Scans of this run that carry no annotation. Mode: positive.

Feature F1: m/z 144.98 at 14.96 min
62.929   15.6; 63.004   4.1; 72.009   4.4; 84.960   22.4; 100.076   7.4; 103.955   100.0; 104.009   63.7; 121.966   34.5; 122.019   57.3; 131.961   5.4; 136.035   5.1

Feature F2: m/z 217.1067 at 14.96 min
55.054   5.5; 69.070   4.6; 83.049   23.4; 83.085   4.1; 85.065   4.3; 96.961   4.8; 101.060   11.0; 111.044   54.6; 128.951   4.6; 130.979   4.5; 133.927   4.4; 155.070   100.0; 156.073   4.0; 157.966   4.9; 173.081   82.1; 174.084   5.5; 176.984   5.5; 199.097   9.2; 217.106   71.1

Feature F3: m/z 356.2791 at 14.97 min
118.077   16.2; 160.124   6.7; 161.096   100.0; 162.099   6.3; 176.119   39.8; 177.091   44.7; 249.184   94.8; 250.189   8.4

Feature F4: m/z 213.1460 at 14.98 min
72.937   6.6; 84.960   27.3; 88.952   5.0; 90.903   5.0; 96.961   30.7; 107.086   4.2; 108.961   5.9; 113.940   5.0; 113.963   29.7; 125.964   17.4; 125.986   4.4; 126.972   18.2; 128.951   19.3; 131.930   100.0; 131.950   18.5; 149.940   4.2; 149.961   11.2; 154.967   25.4; 213.145   40.8

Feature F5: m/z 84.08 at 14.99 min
50.914   10.2; 55.054   11.9; 56.050   23.8; 56.965   14.8; 84.081   100.0

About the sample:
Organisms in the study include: Bacteria, Fungi
MS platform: Q Exactive Plus
Study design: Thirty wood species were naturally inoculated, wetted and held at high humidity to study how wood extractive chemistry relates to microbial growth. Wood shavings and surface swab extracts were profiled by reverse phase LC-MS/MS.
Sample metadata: method: reverse phase LC-MS/MS, Q Exactive Plus; extract: ethanol swab extract; material: surface swab extract (ethanol) of wetted wood coupon
Title: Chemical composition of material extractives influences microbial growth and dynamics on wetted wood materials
